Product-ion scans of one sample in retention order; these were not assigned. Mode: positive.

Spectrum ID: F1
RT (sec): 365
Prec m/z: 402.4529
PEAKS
87.0843/0.261
172.1375/0.288
205.0431/0.301
216.1005/0.229
245.0830/0.229
262.2922/0.268
273.0407/0.111
274.2849/0.288
281.1019/0.242
283.2614/1.000
284.2652/0.425
313.1869/0.209
317.2069/0.150
331.9789/0.268
337.1067/0.281
338.3426/0.255
340.9755/0.190
350.2860/0.177
352.7482/0.320
361.1499/0.242
369.0501/0.301
370.2207/0.163
382.3630/0.366
384.3148/0.261
399.2166/0.137
400.1912/0.098
400.3534/0.183
400.3819/0.229

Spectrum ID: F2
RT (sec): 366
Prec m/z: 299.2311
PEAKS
98.9727/0.681
109.8524/0.553
116.0830/0.106
149.0261/0.936
195.9740/1.000
198.0687/0.702
198.1555/0.490
234.8107/0.638
250.9550/0.596
257.2508/0.617
259.2556/0.851
277.2286/0.681
295.1302/0.383

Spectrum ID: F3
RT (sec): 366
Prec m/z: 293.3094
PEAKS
121.0649/0.172
139.1210/0.151
141.1065/0.134
142.1223/0.151
158.1138/0.130
159.8625/0.167
160.1340/1.000
160.8022/0.159
161.1329/0.155
162.1388/0.180
169.9852/0.142
203.1072/0.151
209.9496/0.180
216.1413/0.193
219.2148/0.218
221.1197/0.172
228.9299/0.176
235.0485/0.230
237.2163/0.176
273.2180/0.494
274.2188/0.226
291.1953/0.130

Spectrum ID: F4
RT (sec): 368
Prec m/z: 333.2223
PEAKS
123.1139/0.860
150.9830/0.561
156.9800/0.790
157.0323/0.913
157.9462/1.000
175.9144/0.667
178.9118/0.386
202.0990/0.509
212.2566/0.614
219.9431/0.246
235.1187/1.000
235.9646/1.000
240.2723/0.684
268.1506/0.702
290.1573/0.614
295.0618/0.649
313.1867/0.860
314.8615/0.527
317.2315/0.632
331.1489/0.649
331.2045/0.772

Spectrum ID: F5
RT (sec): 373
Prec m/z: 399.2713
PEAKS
142.9396/0.222
152.1295/0.186
193.2292/0.149
230.9306/0.211
267.1971/0.227
268.0564/0.227
272.2064/0.206
275.1854/0.175
277.8124/0.139
283.2619/1.000
284.2734/0.222
289.0978/0.191
296.2992/0.170
308.9724/0.155
317.9091/0.253
320.6574/0.139
328.0608/0.119
329.2439/0.263
339.1924/0.196
339.9073/0.186
343.1948/0.268
343.2685/0.211
358.1540/0.258
361.6948/0.124
370.2362/0.201
390.6639/0.206
394.3734/0.103
397.3425/0.103

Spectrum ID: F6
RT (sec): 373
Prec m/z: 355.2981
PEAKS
107.0705/1.000
108.0747/0.235
115.0554/0.169
153.0192/0.224
162.0893/0.148
162.1070/0.104
163.0762/0.290
169.0269/0.224
196.0272/0.219
251.8829/0.202
257.0692/0.109
268.2650/0.164
275.2596/0.169
294.3142/0.180
313.1695/0.142
332.3054/0.219
339.1557/0.229
351.8184/0.087
353.2231/0.197
353.2642/0.175
353.2942/0.224
353.6720/0.055

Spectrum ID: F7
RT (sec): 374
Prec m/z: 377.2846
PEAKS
79.9169/0.226
132.9624/0.206
189.8339/0.181
195.9645/0.025
219.1032/0.131
245.0458/0.161
258.2450/0.191
261.0757/0.332
263.2439/0.181
276.0079/0.060
297.2397/1.000
297.9058/0.095
298.2458/0.286
299.2536/0.206
300.2388/0.151
308.9863/0.196
309.3012/0.070
316.9803/0.126
337.1031/0.116
350.8897/0.156

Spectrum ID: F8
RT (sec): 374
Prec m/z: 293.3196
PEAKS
135.1255/0.562
142.1296/0.397
150.0580/0.372
160.1306/1.000
160.9867/0.413
161.0927/0.331
161.1407/0.504
214.0929/0.273
214.1599/0.265
220.0674/0.372
235.1679/0.231
243.0936/0.066
251.1161/0.314
264.1744/0.215
273.2201/0.504
274.2224/0.430
277.0535/0.231
277.2130/0.372
291.0769/0.521
291.1937/0.397
291.2433/0.314

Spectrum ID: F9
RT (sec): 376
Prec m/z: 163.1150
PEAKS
105.0325/1.000
112.0318/0.490
131.0534/0.500
144.9998/0.340
145.9838/0.370
147.0874/0.450
161.1066/0.700

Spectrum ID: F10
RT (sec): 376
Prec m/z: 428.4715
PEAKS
99.0836/0.283
109.1404/0.200
111.1199/0.267
120.0993/0.183
135.0375/0.200
158.9632/0.244
197.1318/0.217
221.2439/0.217
248.9293/0.206
254.1552/0.261
309.1260/0.211
309.2380/0.228
309.2788/1.000
310.2768/0.444
311.2777/0.267
319.0843/0.189
319.2158/0.244
321.2061/0.206
337.3953/0.272
343.2204/0.194
344.2237/0.233
353.9487/0.244
368.9315/0.233
384.2133/0.283
385.0367/0.272
385.2280/0.222
385.2631/0.161
388.1821/0.183
389.2295/0.244
391.1436/0.206
399.3795/0.228
401.1111/0.233
407.2514/0.194
421.2672/0.194
422.4319/0.144
426.2437/0.206

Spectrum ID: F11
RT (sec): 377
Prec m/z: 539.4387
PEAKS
177.1041/0.348
227.1993/1.000
262.0119/0.449
286.2122/0.494
296.1978/0.371
312.9580/0.461
315.2148/0.427
333.1799/0.438
347.1722/0.449
365.1461/0.607
376.2518/0.404
393.1649/0.315
401.2227/0.382
448.9470/0.427
459.8174/0.494
476.1693/0.449
491.1960/0.360
492.8201/0.629
495.7752/0.573
500.9990/0.506
501.9124/0.303
506.2277/0.472
509.9952/0.472
512.9202/0.461
519.5159/0.517
521.3088/0.315
522.3406/0.416
523.2733/0.393
523.3279/0.517
530.8515/0.607
536.3671/0.393
537.3378/0.932
537.3998/0.337
537.8657/0.371

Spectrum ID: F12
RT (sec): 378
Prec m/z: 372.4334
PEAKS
96.8896/0.422
108.0808/0.397
120.9403/0.327
132.0278/0.241
187.8624/0.388
208.9937/0.216
218.1822/0.457
227.0584/0.259
234.9542/0.397
235.2043/0.276
261.1849/0.267
270.0537/0.293
270.1714/0.422
275.1522/0.319
281.9465/0.319
283.1633/0.216
283.2605/1.000
284.2635/0.457
285.8657/0.164
309.3080/0.250
310.3111/0.543
332.0224/0.250
337.3258/0.327
347.8214/0.336
348.1591/0.448
352.0833/0.371
354.3382/0.302
355.3408/0.388
369.6581/0.302

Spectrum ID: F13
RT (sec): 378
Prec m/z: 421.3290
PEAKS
149.0287/0.098
166.1240/0.139
198.1893/0.157
211.9264/0.174
234.1192/0.125
251.1033/0.167
254.0791/0.112
260.1183/0.136
295.1919/0.139
308.9826/0.146
310.8882/0.056
319.1834/0.139
320.0020/0.080
323.9686/0.094
339.3021/0.108
341.2629/1.000
341.7033/0.049
341.9057/0.038
341.9977/0.063
342.2708/0.258
343.2693/0.383
344.8369/0.045
355.2114/0.132
355.7816/0.063
365.1252/0.171
387.2497/0.132
401.3543/0.202
403.2539/0.098
407.2514/0.091
419.2741/0.185

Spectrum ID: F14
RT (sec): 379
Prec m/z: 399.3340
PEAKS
121.9642/0.065
128.9526/0.050
133.0838/0.060
142.0559/0.045
151.0959/0.154
161.9194/0.039
171.1026/0.040
185.1179/0.055
186.9062/0.043
191.9781/0.046
192.8640/0.057
213.2289/0.039
225.8964/0.057
257.2455/0.055
269.8802/0.060
275.2577/0.049
280.0785/0.043
283.2676/0.043
299.7181/0.035
312.8734/0.046
318.9526/0.068
319.2441/0.021
319.2826/1.000
320.2826/0.249
321.0954/0.021
321.2956/0.044
321.6733/0.046
337.2160/0.034
339.1517/0.059
357.1451/0.026
370.1975/0.045
396.7275/0.074
397.2429/0.046
397.3182/0.055

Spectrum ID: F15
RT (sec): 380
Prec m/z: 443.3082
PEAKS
133.0241/0.690
142.9370/0.707
161.1001/0.586
175.0525/0.638
194.9809/0.552
195.0587/0.673
233.9097/0.690
235.2224/0.673
275.1916/0.638
321.2380/0.621
322.2301/1.000
330.9461/0.604
330.9715/0.604
334.1610/0.776
340.9789/0.586
342.0526/0.673
347.4204/0.673
352.0120/0.638
354.0121/0.638
360.2124/0.621
363.2512/0.621
374.9597/0.724
378.0484/0.690
381.2274/0.707
383.2775/0.655
386.9283/0.569
392.1474/0.586
394.9697/0.586
399.9560/0.759
400.0555/0.552
420.9728/0.690
424.3189/0.914
425.3155/0.638
437.3033/0.827
441.1811/0.673
441.2145/0.673

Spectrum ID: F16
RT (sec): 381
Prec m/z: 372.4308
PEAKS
126.1236/0.062
141.0876/0.457
156.0763/0.605
209.0482/0.345
227.1961/0.556
227.9796/0.333
239.0955/0.469
239.9855/0.383
278.7082/0.407
283.0666/0.173
283.2657/1.000
283.7097/0.210
284.2703/0.963
284.3535/0.160
287.0677/0.358
296.8760/0.494
301.2908/0.531
310.2989/0.173
321.2059/0.309
333.1360/0.407
340.1820/0.420
353.8661/0.160
356.0816/0.086
362.8607/0.605
365.7546/0.531
370.1476/0.272
370.1859/0.617

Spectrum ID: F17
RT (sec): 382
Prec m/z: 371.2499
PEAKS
101.0581/0.112
125.0089/0.266
154.0966/0.322
174.0090/0.231
218.9617/0.350
221.1873/0.308
223.0288/0.252
237.2226/0.371
266.0922/0.091
266.9303/0.189
271.1567/0.133
282.1904/0.371
283.2602/1.000
284.2598/0.329
295.1885/0.140
302.9546/0.273
311.0356/0.210
312.2439/0.315
328.2047/0.301
329.1823/0.287
346.2016/0.217
352.7219/0.196
354.1808/0.224
354.3156/0.140
358.7640/0.168
369.2603/0.336
369.3569/0.301

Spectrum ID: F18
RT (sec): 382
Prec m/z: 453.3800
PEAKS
174.1377/0.434
221.1400/0.460
228.9572/0.310
282.0968/0.212
283.1773/0.336
295.2363/0.549
315.2431/0.221
319.1980/0.354
334.9037/0.389
341.2290/0.460
345.9536/0.336
364.0445/0.451
371.1583/1.000
372.1719/0.327
380.1290/0.380
383.1454/0.283
388.1272/0.221
392.7784/0.451
392.9283/0.478
397.3779/0.274
422.8286/0.442
435.3292/0.310
437.2949/0.283
438.3233/0.283
449.2506/0.283
450.7870/0.487
451.1656/0.487
451.2155/0.327
451.2901/0.407
451.6577/0.239

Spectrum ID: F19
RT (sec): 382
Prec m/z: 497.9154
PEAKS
154.0991/0.620
187.1104/0.493
226.9594/0.607
227.1243/0.468
231.1195/0.506
243.1617/0.493
249.0298/0.443
259.8873/0.468
260.8184/0.810
273.1492/0.658
327.1566/0.418
329.1733/0.443
347.1908/1.000
368.1485/0.810
370.1670/0.392
371.1554/0.443
378.2073/0.392
401.1549/0.544
417.2297/0.430
444.1537/0.797
456.1505/0.506
456.2659/0.405
459.1265/0.506
475.1322/0.544
475.1972/0.557
479.3049/0.633
479.3354/0.481
482.9011/0.570
483.3341/0.481
489.2576/0.645
494.9958/0.455
495.0843/0.481
495.2348/0.443
495.2791/0.418
495.3367/0.443
496.3424/0.443

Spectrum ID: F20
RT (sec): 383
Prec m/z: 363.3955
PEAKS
133.0886/0.667
151.0982/0.754
175.0291/0.877
177.1043/0.631
195.1296/1.000
201.0936/0.824
281.9401/0.842
325.1626/0.631
330.1509/0.491
331.1821/0.912
339.1852/0.368
361.1237/0.631

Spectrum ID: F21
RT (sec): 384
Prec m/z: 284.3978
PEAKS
106.0386/0.755
131.1036/0.453
135.1186/0.679
159.1767/1.000
160.0464/0.717
165.1255/0.755
201.1810/0.755
205.1230/0.661
244.2367/0.962
246.2309/0.679
261.2365/0.773
264.1971/0.358
266.2776/0.585
282.0370/0.830
282.2743/0.755

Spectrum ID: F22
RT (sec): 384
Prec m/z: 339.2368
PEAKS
113.0199/0.100
133.0656/0.134
142.9402/1.000
144.9377/0.125
150.0970/0.169
174.1772/0.066
177.1201/0.137
219.9966/0.144
241.2173/0.166
245.2608/0.125
253.0305/0.131
255.1081/0.147
257.0278/0.156
264.1712/0.081
273.0113/0.072
280.1188/0.125
283.1742/0.125
291.1177/0.116
301.1465/0.356
301.2084/0.091
302.1450/0.209
302.1727/0.091
303.1939/0.116
311.1411/0.106
316.1484/0.181
334.8930/0.084
336.9008/0.122
337.1032/0.128
337.4065/0.069

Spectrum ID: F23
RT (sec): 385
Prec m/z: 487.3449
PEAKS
123.0126/0.772
133.0817/0.544
207.0969/0.561
216.9234/0.755
217.1520/0.860
223.0676/0.878
227.1995/0.790
239.1421/0.860
259.0062/0.807
283.2713/0.755
287.7900/0.790
295.3631/0.913
301.2672/0.456
306.1738/0.596
310.3064/0.509
319.2267/0.790
341.1962/0.579
383.1652/0.790
385.2830/0.614
405.2746/0.790
408.0793/0.526
408.3246/0.474
410.1963/0.561
429.1451/0.614
439.3532/0.667
442.1854/0.755
444.8673/0.685
449.0486/0.474
449.2974/0.702
451.3030/0.474
463.9444/1.000
465.2053/0.579
481.2676/0.579
485.2086/0.509
485.2987/0.685
485.7917/1.000

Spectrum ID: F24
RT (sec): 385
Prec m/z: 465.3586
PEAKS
102.0668/0.147
105.0574/0.135
135.0795/0.144
210.8013/0.102
265.0160/0.096
306.1808/0.165
317.0654/0.141
324.2196/0.096
325.2702/0.078
333.1802/0.138
336.1869/0.093
339.1546/0.129
342.2408/0.135
347.1837/0.102
353.0175/0.078
362.1642/0.102
367.2941/0.132
375.0374/0.144
383.7340/0.108
385.2881/1.000
386.2857/0.260
397.1364/0.135
398.2315/0.153
399.2924/0.096
401.1633/0.093
419.2717/0.114
422.1460/0.084
427.2223/0.132
437.1747/0.090
440.1627/0.099
441.1735/0.081
451.6581/0.105
463.2844/0.341
463.3242/0.117
463.7773/0.090
465.3598/0.108

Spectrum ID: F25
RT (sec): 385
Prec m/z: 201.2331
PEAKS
117.0273/0.583
117.0790/0.250
135.0006/0.783
139.1119/0.566
143.9906/0.733
158.9608/0.566
181.1573/1.000
182.9641/0.717
183.0853/0.717
199.1261/0.433
199.1766/0.583

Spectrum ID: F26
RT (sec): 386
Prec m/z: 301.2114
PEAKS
143.1393/0.808
144.8920/0.596
159.0560/0.788
161.0092/1.000
161.1178/0.615
164.0302/0.750
198.1387/0.788
199.1202/0.654
213.7638/0.712
218.9498/0.673
222.9366/0.731
229.0342/0.885
231.0936/0.942
243.2050/0.923
245.0754/0.096
245.1047/0.731
249.0014/1.000
255.1838/0.577
258.2507/0.212
264.1547/0.173
264.2420/0.615
267.2000/0.846
283.0466/0.827
299.1809/0.635
299.2050/0.442
301.2115/0.750

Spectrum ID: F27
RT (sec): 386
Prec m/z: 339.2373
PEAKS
127.0504/0.333
142.9377/0.574
202.0962/0.472
202.9882/0.213
235.1127/0.611
255.1083/0.342
256.8871/0.453
261.0047/0.453
266.1018/0.278
279.1535/0.231
283.9645/0.120
288.0125/0.083
290.8831/0.250
295.1986/0.352
301.1420/1.000
309.1399/0.380
318.1784/0.241
323.1774/0.463
332.3993/0.259
333.9429/0.453
337.0992/0.370
337.2280/0.453

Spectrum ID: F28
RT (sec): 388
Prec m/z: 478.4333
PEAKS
117.0530/0.204
124.0763/0.223
124.9977/0.155
127.9784/0.218
184.0448/0.291
203.0025/0.189
227.1873/0.248
269.0606/0.160
286.1315/0.170
301.1322/0.160
301.1633/0.165
306.1562/0.155
313.1799/0.204
322.9523/0.185
331.2144/0.180
349.1660/0.185
354.4056/0.214
380.6685/0.185
390.1880/0.364
391.1909/0.204
405.2542/0.209
411.2283/0.194
417.3111/0.189
418.8774/0.160
419.2318/0.175
420.2632/0.160
434.2583/1.000
434.3292/0.291
435.2616/0.350
436.2679/0.170
445.1020/0.316
446.2950/0.233
448.2656/0.228
449.2861/0.223
450.2719/0.175
462.2793/0.204

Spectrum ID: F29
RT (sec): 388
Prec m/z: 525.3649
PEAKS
125.0534/0.427
127.9784/0.303
145.1104/0.573
154.0028/0.371
154.8014/0.483
154.9821/0.652
173.9513/0.337
223.1299/0.292
225.1479/1.000
227.1933/0.303
241.1408/0.427
269.1716/0.495
270.9667/0.225
285.1025/0.438
287.1843/0.416
331.0948/0.292
331.2071/0.337
331.9209/0.416
344.8812/0.247
411.2404/0.517
434.1467/0.303
445.1776/0.416
445.2993/0.315
456.3595/0.213
481.2236/0.270
482.2062/0.225
483.2904/0.371
487.2220/0.405
487.3406/0.303
506.3487/0.258
521.0091/0.247
522.3088/0.450
522.3680/0.382
523.7650/0.101

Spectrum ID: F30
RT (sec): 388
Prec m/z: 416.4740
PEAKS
102.0888/0.078
125.0934/0.188
129.0883/0.099
149.1453/0.234
191.0612/0.208
216.9554/0.188
221.1370/0.177
291.1989/0.203
297.2782/1.000
298.2870/0.172
301.1357/0.229
320.9958/0.229
322.9702/0.208
327.0631/0.219
329.0127/0.120
333.1402/0.240
343.3642/0.026
347.8845/0.198
352.9836/0.307
353.1032/0.198
369.1762/0.193
385.8570/0.271
400.8362/0.255
414.0778/0.167
414.1102/0.167
414.3519/0.370

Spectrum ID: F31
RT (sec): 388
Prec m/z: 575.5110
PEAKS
123.0412/0.323
127.1088/0.395
131.0056/0.226
173.0184/0.258
213.0141/0.282
217.1196/0.363
235.0304/0.339
261.1399/0.339
272.1274/0.379
279.1770/0.250
287.1556/0.282
294.2048/0.282
300.1593/0.306
301.1380/1.000
302.1413/0.363
302.1690/0.258
307.1422/0.355
329.1566/0.282
339.2215/0.306
340.6522/0.492
404.8898/0.266
436.9705/0.298
455.3371/0.323
481.2498/0.355
486.0193/0.355
491.8710/0.371
515.1984/0.266
521.2907/0.250
525.2688/0.258
531.2459/0.234
539.4036/0.282
552.6543/0.403
553.9601/0.347
554.6581/0.355
564.6512/0.508
573.3539/0.331

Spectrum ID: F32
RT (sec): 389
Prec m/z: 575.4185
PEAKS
112.9776/0.512
119.0832/0.477
135.0029/0.500
142.9325/0.454
155.0937/0.605
195.0602/0.524
198.9689/0.535
212.9764/0.454
243.1309/0.593
244.9057/0.477
259.0030/0.430
261.1207/0.512
274.1730/0.593
275.1953/0.512
290.0323/0.430
301.1359/1.000
306.1668/0.605
309.1228/0.407
342.0310/0.547
356.8485/0.407
395.1720/0.559
407.2718/0.465
414.2620/0.617
430.3165/0.419
455.3467/0.535
471.3262/0.814
505.8521/0.535
509.2455/0.477
510.2113/0.652
551.2756/0.419
560.4797/0.803
564.2923/0.547
569.2329/0.454
573.3670/0.430
573.4025/0.419
573.4753/0.512

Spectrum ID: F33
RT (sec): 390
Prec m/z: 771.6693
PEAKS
102.0688/0.695
138.1069/0.881
161.0877/0.610
184.0288/0.797
185.0721/0.712
186.0859/0.610
203.1075/0.746
227.1185/0.610
243.1235/0.729
259.1087/0.797
270.9800/0.661
272.1801/0.864
295.2229/1.000
301.1635/0.949
314.9961/0.847
317.0654/0.661
326.1715/0.712
340.1532/0.627
390.9117/0.898
438.2694/0.627
439.1905/0.797
484.9625/0.661
507.3569/0.678
542.3377/0.746
564.8738/0.661
569.9262/0.729
581.0477/0.830
615.3779/0.729
645.3469/0.830
661.1552/0.712
687.9853/0.712
757.6744/0.966
760.8489/1.000
762.9634/0.729
768.4362/0.949
769.4901/0.746

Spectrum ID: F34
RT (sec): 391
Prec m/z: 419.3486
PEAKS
99.0064/0.490
133.0977/0.327
134.9612/0.480
171.1365/0.439
224.8959/0.367
230.9486/0.367
240.9021/0.133
243.1183/0.531
267.2718/0.296
272.1176/0.419
283.2646/0.847
284.2628/0.357
293.9864/0.316
298.2801/0.419
319.2159/0.337
321.9733/0.286
331.2071/0.469
342.8335/0.173
343.9765/0.327
365.1691/0.245
367.8356/0.306
375.2838/0.225
379.8498/0.347
383.1571/0.367
400.9797/0.265
405.1782/0.367
416.2550/0.408
416.3618/0.276
416.7537/0.419
417.2786/0.276
417.3759/1.000

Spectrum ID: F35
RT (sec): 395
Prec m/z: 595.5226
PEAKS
96.0551/0.432
124.0784/0.463
127.0392/0.421
133.0884/0.505
135.0038/0.653
142.0586/0.505
155.0663/0.421
156.0739/0.505
184.9880/0.495
188.0969/0.463
191.7686/0.663
200.0957/0.516
215.0983/0.400
243.1180/0.968
245.1328/0.432
252.1416/0.516
257.1296/0.589
289.1618/0.400
289.9710/0.442
304.1505/0.537
368.9162/0.390
386.9598/0.463
421.2180/0.452
440.9849/0.526
444.6989/0.432
509.2673/1.000
510.2887/0.569
511.2675/0.432
511.5825/0.463
512.8434/0.474
515.1575/0.579
517.3772/0.558
523.3141/0.663
524.2795/0.474
574.0943/0.421
578.0677/0.452

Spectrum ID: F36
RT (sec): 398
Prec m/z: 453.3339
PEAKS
134.9983/0.931
142.9325/0.689
153.0931/0.466
170.0088/0.741
190.0917/0.931
221.1313/0.500
282.8695/0.483
283.2344/0.534
307.1947/0.534
314.9961/0.758
315.9998/0.569
329.1862/0.707
333.2746/0.569
350.3421/0.517
351.3409/0.517
389.7128/0.931
392.9956/0.655
393.2126/0.569
397.0768/0.793
402.7589/1.000
409.2216/0.793
411.2083/0.638
411.2608/0.621
413.1931/0.552
413.7704/0.741
414.1064/0.552
443.3032/0.724
450.2890/0.724
451.2226/0.707
451.2642/0.879

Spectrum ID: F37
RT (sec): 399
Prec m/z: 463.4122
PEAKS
96.0142/0.500
133.0885/0.600
229.8643/0.617
269.9851/0.550
283.3549/0.517
311.2006/0.483
318.3881/0.617
327.2179/0.300
330.8488/0.283
333.9068/0.400
356.7055/0.150
361.1953/0.767
362.2738/0.383
362.7625/0.383
365.1578/0.617
380.1951/0.783
391.8839/0.533
398.7874/0.833
405.4866/0.550
413.3211/0.833
418.8286/0.617
422.2234/0.200
424.9426/0.767
425.2544/1.000
428.2714/0.750
432.3163/0.350
441.4909/0.400
442.3609/0.683
443.3491/0.617
446.2866/0.583
461.1113/0.267
461.2812/0.650

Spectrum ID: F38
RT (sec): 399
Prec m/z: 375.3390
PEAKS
110.9312/1.000
149.1259/0.879
150.9513/0.379
206.9908/0.690
269.0150/0.569
280.9185/0.673
329.2474/0.241
331.2506/0.448
371.4047/0.414
373.0746/0.845
373.1169/0.569
373.2206/0.483
373.2629/0.586
373.3782/0.414

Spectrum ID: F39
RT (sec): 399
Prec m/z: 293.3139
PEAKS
140.1015/0.179
141.0428/0.234
145.1125/0.225
160.1332/1.000
160.9588/0.216
161.1302/0.229
206.0329/0.161
210.0998/0.229
233.0762/0.142
235.0427/0.147
252.0312/0.229
254.8949/0.211
260.2372/0.170
273.2183/0.468
274.2124/0.170
291.1854/0.119

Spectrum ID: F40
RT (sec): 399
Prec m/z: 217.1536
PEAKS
121.0607/0.769
129.0657/0.962
136.9727/0.981
138.1536/0.942
161.1305/0.520
195.1812/1.000

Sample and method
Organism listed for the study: Homo sapiens
Acquired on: maXis
Dataset: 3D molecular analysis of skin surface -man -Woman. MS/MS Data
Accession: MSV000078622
